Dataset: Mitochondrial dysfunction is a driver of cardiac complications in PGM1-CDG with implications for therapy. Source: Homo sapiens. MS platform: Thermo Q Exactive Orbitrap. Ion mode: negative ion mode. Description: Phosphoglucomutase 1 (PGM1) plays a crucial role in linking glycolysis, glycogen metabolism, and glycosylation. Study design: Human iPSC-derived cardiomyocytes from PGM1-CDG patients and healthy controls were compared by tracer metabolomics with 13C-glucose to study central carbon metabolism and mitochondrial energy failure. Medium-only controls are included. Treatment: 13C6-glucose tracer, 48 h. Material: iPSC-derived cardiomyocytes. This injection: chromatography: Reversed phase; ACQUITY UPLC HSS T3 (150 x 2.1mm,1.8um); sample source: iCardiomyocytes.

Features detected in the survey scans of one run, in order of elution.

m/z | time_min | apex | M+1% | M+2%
204.092 | 8.98 | 1.8e6 | 8 | -
420.226 | 8.98 | 8.0e5 | 19 | 48
260.154 | 8.98 | 7.4e5 | 13 | -
255.098 | 8.98 | 5.4e5 | - | -
144.035 | 8.99 | 7.8e5 | - | -
418.229 | 8.99 | 6.6e5 | 19 | -
253.101 | 8.99 | 5.4e5 | - | -
364.163 | 8.99 | 5.0e5 | 14 | 53
146.032 | 8.99 | 4.6e5 | - | -
89.024 | 9.00 | 6.4e6 | - | -
180.860 | 9.00 | 5.7e5 | - | -
72.943 | 9.02 | 1.6e7 | - | -
195.811 | 9.02 | 9.6e6 | - | -
233.800 | 9.02 | 1.3e6 | - | -
231.803 | 9.02 | 1.2e6 | - | -
232.799 | 9.02 | 6.2e5 | - | -
154.928 | 9.03 | 4.3e6 | - | -
216.928 | 9.03 | 3.8e6 | - | -
92.928 | 9.03 | 2.4e6 | - | -
236.799 | 9.03 | 1.9e6 | - | -
234.802 | 9.03 | 1.9e6 | - | -
94.925 | 9.03 | 1.9e6 | - | -
156.925 | 9.03 | 1.5e6 | - | -
210.931 | 9.03 | 1.3e6 | - | -
232.801 | 9.03 | 1.3e6 | - | -
230.801 | 9.03 | 1.2e6 | - | -
228.804 | 9.03 | 1.2e6 | - | -
234.799 | 9.03 | 1.1e6 | - | -
233.803 | 9.03 | 7.2e5 | - | -
236.804 | 9.03 | 7.2e5 | - | -
198.918 | 9.03 | 6.0e5 | - | -
274.887 | 9.03 | 5.7e5 | - | -
238.796 | 9.03 | 5.2e5 | - | -
197.808 | 9.04 | 1.3e7 | - | -
125.001 | 9.04 | 9.9e6 | 4 | 53
199.805 | 9.04 | 6.2e6 | - | -
336.886 | 9.04 | 6.9e5 | - | -
187.885 | 9.04 | 4.3e5 | - | -
252.880 | 9.05 | 2.3e6 | - | -
246.882 | 9.05 | 1.3e6 | - | -
249.881 | 9.05 | 1.3e6 | - | -
250.880 | 9.05 | 1.2e6 | - | -
248.880 | 9.05 | 8.5e5 | - | -
254.882 | 9.05 | 7.7e5 | - | -
92.034 | 9.05 | 7.7e5 | - | -
251.881 | 9.05 | 7.1e5 | - | -
254.878 | 9.05 | 7.0e5 | - | -
203.067 | 9.05 | 5.8e5 | - | -
252.877 | 9.05 | 5.3e5 | - | -
187.072 | 9.05 | 5.1e5 | - | -
251.878 | 9.05 | 4.5e5 | - | -
135.895 | 9.06 | 8.3e6 | - | -
119.035 | 9.06 | 6.1e6 | - | -
132.900 | 9.06 | 3.7e6 | - | -
180.921 | 9.06 | 6.5e5 | - | -
399.948 | 9.07 | 1.4e6 | - | -
401.945 | 9.07 | 9.8e5 | 19 | 20
92.035 | 9.07 | 1.0e6 | - | -
129.032 | 9.08 | 4.4e5 | - | -
179.056 | 9.09 | 1.1e7 | 6 | 1
141.017 | 9.09 | 6.7e6 | - | -
119.035 | 9.09 | 6.6e6 | - | -
146.983 | 9.09 | 4.1e6 | 4 | 37
87.009 | 9.09 | 3.3e6 | - | -
134.897 | 9.09 | 7.7e5 | - | -
325.007 | 9.09 | 6.6e5 | - | -
217.895 | 9.09 | 4.5e5 | - | -
202.041 | 9.10 | 1.4e6 | - | -
181.919 | 9.10 | 9.8e5 | - | -
313.051 | 9.11 | 4.6e5 | - | -
129.032 | 9.12 | 1.0e6 | - | -
116.929 | 9.13 | 1.5e7 | - | -
187.001 | 9.13 | 1.2e7 | 3 | -
203.083 | 9.14 | 1.2e6 | 10 | -
289.033 | 9.15 | 8.3e5 | - | -
217.012 | 9.15 | 4.7e5 | - | -
352.197 | 9.16 | 4.4e5 | - | -
90.028 | 9.17 | 1.1e7 | 2 | -
115.921 | 9.17 | 1.0e7 | - | -
164.012 | 9.17 | 5.0e6 | 6 | -
219.070 | 9.17 | 6.5e5 | - | -
206.961 | 9.18 | 6.8e5 | - | -
205.963 | 9.19 | 1.4e6 | - | -
270.926 | 9.19 | 4.7e5 | - | -
89.033 | 9.19 | 4.3e5 | - | -
227.960 | 9.20 | 7.0e6 | 6 | 2
218.067 | 9.20 | 6.6e6 | - | -
166.009 | 9.20 | 1.7e6 | - | -
274.984 | 9.20 | 5.0e5 | - | -
274.924 | 9.20 | 4.6e5 | - | -
273.925 | 9.20 | 4.5e5 | - | -
240.049 | 9.21 | 1.2e7 | 9 | 1
204.965 | 9.21 | 1.7e6 | - | -
234.914 | 9.21 | 1.6e6 | - | -
228.960 | 9.21 | 8.5e5 | 14 | -
127.614 | 9.21 | 5.3e5 | - | -
128.458 | 9.21 | 4.9e5 | - | -
226.012 | 9.22 | 1.0e7 | 6 | 2
257.078 | 9.22 | 6.8e6 | 12 | -
185.012 | 9.22 | 2.1e6 | - | -
231.915 | 9.22 | 1.1e6 | - | -
232.914 | 9.23 | 1.1e6 | - | -
228.916 | 9.23 | 1.0e6 | - | -
273.986 | 9.23 | 9.3e5 | - | -
230.914 | 9.23 | 7.1e5 | - | -
236.916 | 9.23 | 6.3e5 | - | -
276.925 | 9.23 | 5.9e5 | - | -
171.028 | 9.24 | 9.6e6 | 5 | -
208.983 | 9.24 | 3.2e6 | - | -
279.059 | 9.24 | 3.1e6 | 12 | -
233.915 | 9.24 | 6.0e5 | - | -
287.052 | 9.26 | 4.4e6 | 11 | -
128.050 | 9.26 | 4.3e5 | - | -
115.921 | 9.28 | 1.6e7 | - | -
128.038 | 9.28 | 2.5e6 | - | -
111.020 | 9.28 | 1.1e6 | - | -
244.974 | 9.28 | 6.8e5 | - | -
235.973 | 9.28 | 5.4e6 | - | -
243.976 | 9.28 | 9.7e5 | - | -
247.994 | 9.29 | 3.4e6 | 6 | -
99.009 | 9.29 | 9.8e5 | - | -
210.038 | 9.30 | 8.0e6 | 7 | -
130.944 | 9.30 | 7.3e6 | - | -
78.959 | 9.30 | 5.9e6 | - | -
185.994 | 9.30 | 2.3e6 | - | -
238.033 | 9.30 | 1.1e6 | - | -
215.054 | 9.30 | 8.9e5 | - | -
187.991 | 9.30 | 6.7e5 | - | -
224.023 | 9.31 | 1.7e6 | - | -
292.041 | 9.31 | 5.4e5 | - | -
199.022 | 9.32 | 1.5e6 | - | -
254.064 | 9.33 | 5.6e5 | - | -
203.067 | 9.34 | 5.8e5 | - | -
103.040 | 9.36 | 1.5e7 | - | -
87.009 | 9.36 | 1.4e7 | - | -
171.007 | 9.37 | 5.3e6 | 3 | -
194.095 | 9.37 | 1.9e6 | - | -
196.092 | 9.37 | 6.1e5 | - | -
201.017 | 9.38 | 9.6e5 | - | -
253.030 | 9.40 | 5.8e5 | - | -
234.976 | 9.41 | 1.1e7 | - | -
213.908 | 9.41 | 1.2e6 | - | -
132.030 | 9.41 | 1.1e6 | - | -
211.929 | 9.41 | 9.3e5 | - | -
156.925 | 9.41 | 5.1e5 | - | -
217.003 | 9.42 | 1.9e6 | - | -
140.012 | 9.42 | 1.6e6 | - | -
208.950 | 9.45 | 1.1e6 | - | -
300.048 | 9.45 | 1.0e6 | - | -
317.976 | 9.46 | 1.4e6 | 12 | -
212.910 | 9.46 | 7.7e5 | - | -
260.975 | 9.46 | 7.1e5 | - | -
238.969 | 9.46 | 6.6e5 | - | -
144.967 | 9.46 | 5.1e5 | - | -
307.079 | 9.47 | 6.6e6 | - | -
156.991 | 9.47 | 1.2e6 | - | -
174.947 | 9.47 | 7.4e5 | - | -
234.976 | 9.48 | 1.1e7 | 6 | 40
155.002 | 9.48 | 9.6e6 | - | -
178.973 | 9.48 | 5.5e6 | 3 | -
280.168 | 9.48 | 8.2e5 | - | -
271.940 | 9.48 | 7.5e5 | - | -
157.012 | 9.48 | 5.9e5 | - | -
235.974 | 9.49 | 7.0e6 | - | -
316.978 | 9.49 | 9.7e5 | - | -
117.929 | 9.50 | 5.1e6 | - | -
80.917 | 9.51 | 6.9e5 | - | -
78.919 | 9.52 | 5.9e5 | - | -
306.066 | 9.53 | 6.8e5 | - | -
103.040 | 9.56 | 1.5e7 | - | -
130.944 | 9.56 | 9.7e6 | - | -
122.025 | 9.56 | 5.3e6 | - | -
121.030 | 9.56 | 4.9e6 | - | -
75.009 | 9.56 | 3.3e6 | - | -
94.030 | 9.56 | 2.6e6 | - | -
136.040 | 9.56 | 9.3e5 | - | -
162.020 | 9.56 | 8.6e5 | - | -
173.046 | 9.56 | 5.8e5 | - | -
119.025 | 9.56 | 4.8e5 | - | -
306.066 | 9.59 | 1.0e6 | - | -
426.035 | 9.62 | 1.5e6 | - | -
198.905 | 9.63 | 6.0e5 | - | -
102.056 | 9.65 | 4.6e5 | - | -
229.012 | 9.66 | 1.7e6 | - | -
118.030 | 9.67 | 7.4e5 | - | -
322.071 | 9.67 | 6.9e5 | - | -
410.061 | 9.68 | 8.2e5 | - | -
362.993 | 9.69 | 1.3e6 | - | -
169.062 | 9.69 | 5.4e5 | - | -
404.053 | 9.70 | 5.2e6 | 11 | 5
635.142 | 9.70 | 2.3e6 | 28 | 8
217.083 | 9.70 | 1.3e6 | - | -
406.001 | 9.70 | 1.1e6 | - | -
361.995 | 9.70 | 9.5e5 | - | -
657.124 | 9.70 | 5.1e5 | - | -
733.118 | 9.70 | 4.8e5 | 29 | -
288.066 | 9.70 | 4.7e5 | - | -
119.035 | 9.71 | 8.0e6 | - | -
613.161 | 9.71 | 5.8e6 | 22 | 7
272.089 | 9.71 | 2.2e6 | 11 | -
304.060 | 9.71 | 1.4e6 | 10 | -
100.004 | 9.71 | 6.0e5 | - | -
344.031 | 9.71 | 5.8e5 | - | -
127.015 | 9.71 | 4.7e5 | - | -
711.136 | 9.71 | 4.4e5 | - | -
360.122 | 9.72 | 1.6e6 | 17 | -
307.074 | 9.74 | 1.5e6 | - | -
338.066 | 9.74 | 8.4e5 | - | -
306.088 | 9.75 | 5.8e5 | - | -
110.985 | 9.76 | 2.7e6 | - | -
354.060 | 9.77 | 9.3e5 | - | -
346.295 | 9.77 | 6.1e5 | - | -
541.307 | 9.77 | 4.4e5 | - | -
159.103 | 9.79 | 7.9e5 | - | -
222.999 | 9.79 | 5.4e5 | - | -
146.046 | 9.80 | 4.9e6 | 6 | -
118.927 | 9.80 | 1.3e6 | - | -
72.993 | 9.80 | 1.0e6 | - | -
202.903 | 9.80 | 7.8e5 | - | -
98.025 | 9.80 | 7.4e5 | - | -
192.988 | 9.80 | 5.0e5 | - | -
234.976 | 9.81 | 8.5e6 | - | -
162.894 | 9.81 | 2.1e6 | - | -
216.854 | 9.81 | 8.1e5 | - | -
318.076 | 9.81 | 4.9e5 | - | -
319.043 | 9.81 | 4.5e5 | - | -
92.975 | 9.81 | 4.4e5 | - | -
117.929 | 9.82 | 5.1e6 | 7 | -
134.047 | 9.82 | 1.0e6 | - | -
236.870 | 9.83 | 4.9e5 | - | -
239.871 | 9.83 | 4.9e5 | - | -
237.871 | 9.84 | 8.3e5 | - | -
240.871 | 9.85 | 1.3e6 | - | -
130.944 | 9.87 | 1.2e7 | - | -
201.904 | 9.87 | 6.9e5 | - | -
160.062 | 9.88 | 4.3e6 | 6 | -
114.934 | 9.88 | 2.3e6 | - | -
171.030 | 9.88 | 1.8e6 | - | -
300.127 | 9.88 | 1.5e6 | 14 | -
116.035 | 9.88 | 7.2e5 | - | -
158.939 | 9.88 | 6.1e5 | - | -
401.130 | 9.88 | 5.0e5 | - | -
234.872 | 9.89 | 7.6e5 | - | -
185.043 | 9.90 | 4.0e6 | - | -
127.001 | 9.90 | 2.8e6 | - | -
155.002 | 9.91 | 1.1e7 | 2 | 2
223.020 | 9.91 | 2.5e6 | - | -
145.062 | 9.91 | 1.8e6 | - | -
238.870 | 9.91 | 8.9e5 | - | -
242.873 | 9.91 | 5.2e5 | - | -
201.026 | 9.94 | 1.7e6 | 13 | 14
158.893 | 9.94 | 7.8e5 | - | -
289.033 | 9.94 | 7.7e5 | - | -
115.919 | 9.94 | 4.5e5 | - | -
259.022 | 9.95 | 1.7e6 | - | -
174.002 | 9.99 | 5.7e5 | - | -
130.944 | 10.02 | 1.0e7 | - | -
161.914 | 10.02 | 7.4e6 | - | -
181.947 | 10.03 | 1.2e6 | - | -
103.040 | 10.06 | 1.6e7 | - | -
133.992 | 10.10 | 1.8e6 | - | -
326.193 | 10.14 | 1.6e6 | 13 | -
171.986 | 10.15 | 5.2e6 | - | -
124.984 | 10.15 | 2.5e6 | - | -
188.018 | 10.15 | 1.3e6 | - | -
159.965 | 10.15 | 8.5e5 | - | -
159.919 | 10.15 | 4.5e5 | - | -
161.914 | 10.16 | 8.7e6 | - | -
146.966 | 10.16 | 6.2e6 | - | -
143.991 | 10.16 | 4.6e6 | - | -
162.914 | 10.16 | 1.0e6 | 11 | -
237.950 | 10.16 | 8.7e5 | - | -
200.859 | 10.16 | 4.7e5 | - | -
103.040 | 10.21 | 1.6e7 | - | -
130.051 | 10.25 | 3.2e6 | 6 | -
169.012 | 10.27 | 8.9e6 | - | -
155.002 | 10.28 | 8.8e6 | - | -
130.944 | 10.29 | 1.1e7 | - | -
169.012 | 10.32 | 9.7e6 | - | -
117.929 | 10.33 | 4.5e6 | - | -
116.921 | 10.33 | 3.3e6 | - | -
279.009 | 10.33 | 4.7e5 | - | -
130.944 | 10.34 | 1.3e7 | - | -
206.968 | 10.34 | 1.6e6 | - | -
251.015 | 10.34 | 1.1e6 | 8 | -
170.015 | 10.34 | 5.5e5 | - | -
184.002 | 10.34 | 4.7e5 | - | -
155.002 | 10.35 | 9.8e6 | - | -
197.007 | 10.35 | 4.9e6 | - | -
158.119 | 10.35 | 4.1e6 | - | -
213.038 | 10.36 | 1.6e6 | - | -
206.906 | 10.36 | 4.3e5 | - | -
184.986 | 10.37 | 8.3e5 | - | -
130.944 | 10.38 | 1.2e7 | - | -
110.976 | 10.38 | 1.0e6 | - | -
182.997 | 10.39 | 9.7e5 | - | -
662.102 | 10.41 | 1.1e7 | 21 | 4
662.603 | 10.41 | 1.3e6 | 11 | -
540.054 | 10.41 | 7.7e5 | 20 | -
155.002 | 10.42 | 9.3e6 | - | -
168.991 | 10.42 | 6.3e6 | - | -
744.104 | 10.42 | 4.7e5 | 28 | -
159.894 | 10.43 | 1.4e6 | - | -
246.134 | 10.43 | 4.8e5 | - | -
194.095 | 10.44 | 1.0e6 | - | -
197.007 | 10.45 | 4.6e6 | 7 | -
132.924 | 10.45 | 3.8e6 | - | -
164.896 | 10.45 | 8.2e5 | - | -
105.019 | 10.45 | 6.1e5 | - | -
169.012 | 10.46 | 1.0e7 | - | -
119.035 | 10.47 | 7.0e6 | 5 | -
199.038 | 10.49 | 9.1e5 | - | -
130.944 | 10.50 | 1.4e7 | - | -
168.991 | 10.51 | 9.5e6 | - | -
155.002 | 10.55 | 1.1e7 | - | -
160.893 | 10.56 | 1.5e6 | - | -
142.051 | 10.57 | 7.2e5 | - | -
119.035 | 10.58 | 6.8e6 | - | -
132.924 | 10.58 | 4.8e6 | - | -
99.926 | 10.58 | 3.0e6 | - | -
204.904 | 10.58 | 1.0e6 | - | -
158.893 | 10.60 | 7.3e5 | - | -
168.991 | 10.61 | 1.4e7 | 3 | 1
100.934 | 10.61 | 6.6e6 | - | -
117.929 | 10.61 | 5.0e6 | - | -
156.895 | 10.61 | 1.3e6 | - | -
250.994 | 10.61 | 2.1e6 | - | -
278.988 | 10.64 | 6.5e5 | - | -
156.001 | 10.65 | 5.9e5 | - | -
174.114 | 10.66 | 1.1e6 | - | -
176.909 | 10.66 | 7.8e5 | - | -
158.893 | 10.66 | 7.4e5 | - | -
161.894 | 10.69 | 9.1e5 | - | -
130.944 | 10.80 | 1.3e7 | - | -
158.893 | 10.80 | 6.9e5 | - | -
96.970 | 10.81 | 1.6e7 | - | -
96.970 | 10.84 | 1.5e7 | - | -
158.893 | 10.85 | 7.3e5 | - | -
190.072 | 10.86 | 4.4e5 | - | -
96.970 | 10.90 | 1.2e7 | - | -
100.934 | 10.91 | 6.8e6 | - | -
159.122 | 10.91 | 4.9e5 | - | -
132.924 | 10.92 | 4.5e6 | - | -
295.042 | 10.92 | 3.0e6 | 10 | -
161.046 | 10.92 | 4.7e5 | - | -
130.944 | 10.97 | 1.3e7 | - | -
87.007 | 10.97 | 4.6e5 | - | -
96.970 | 10.98 | 1.2e7 | - | -
119.035 | 11.05 | 6.0e6 | - | -
119.035 | 11.09 | 5.9e6 | - | -
158.893 | 11.09 | 6.1e5 | - | -
100.934 | 11.10 | 6.6e6 | - | -
130.944 | 11.11 | 1.2e7 | - | -
96.970 | 11.16 | 9.6e6 | - | -
158.893 | 11.16 | 6.7e5 | - | -
87.007 | 11.16 | 4.5e5 | - | -
155.002 | 11.17 | 9.0e6 | - | -
130.944 | 11.17 | 1.2e7 | - | -
89.013 | 11.18 | 4.7e5 | - | -
119.035 | 11.19 | 6.2e6 | - | -
160.062 | 11.22 | 5.9e5 | - | -
100.934 | 11.25 | 6.5e6 | - | -
96.970 | 11.27 | 8.7e6 | - | -
155.002 | 11.35 | 8.8e6 | - | -
168.067 | 11.35 | 6.1e5 | - | -
100.934 | 11.36 | 6.6e6 | - | -
352.158 | 11.37 | 5.7e6 | 13 | -
390.231 | 11.37 | 8.0e5 | - | -
230.176 | 11.38 | 5.7e5 | 16 | -
132.924 | 11.39 | 4.2e6 | - | -
170.911 | 11.40 | 4.7e5 | - | -
87.045 | 11.41 | 1.1e7 | - | -
101.024 | 11.41 | 9.3e6 | - | -
100.934 | 11.41 | 6.8e6 | - | -
119.035 | 11.42 | 5.5e6 | - | -
204.088 | 11.42 | 1.9e6 | - | -
101.024 | 11.46 | 1.0e7 | - | -
119.035 | 11.49 | 5.9e6 | - | -
130.944 | 11.50 | 1.4e7 | - | -
158.119 | 11.52 | 5.7e6 | - | -
133.051 | 11.52 | 1.2e6 | - | -
155.002 | 11.53 | 9.7e6 | - | -
169.012 | 11.53 | 6.2e6 | - | -
172.958 | 11.53 | 3.4e6 | - | -
234.135 | 11.53 | 2.4e6 | - | -
158.893 | 11.53 | 7.0e5 | - | -
130.944 | 11.55 | 1.5e7 | - | -
100.934 | 11.57 | 6.9e6 | - | -
173.910 | 11.59 | 5.3e5 | - | -
87.045 | 11.60 | 1.5e7 | - | -
153.019 | 11.62 | 7.1e5 | - | -
130.944 | 11.64 | 1.3e7 | - | -
100.934 | 11.68 | 7.2e6 | - | -
232.979 | 11.69 | 6.8e5 | - | -
132.943 | 11.70 | 4.6e5 | - | -
130.944 | 11.73 | 1.5e7 | - | -
132.924 | 11.73 | 4.7e6 | - | -
133.924 | 11.73 | 5.6e5 | - | -
154.948 | 11.74 | 5.2e5 | - | -
186.974 | 11.76 | 6.7e5 | - | -
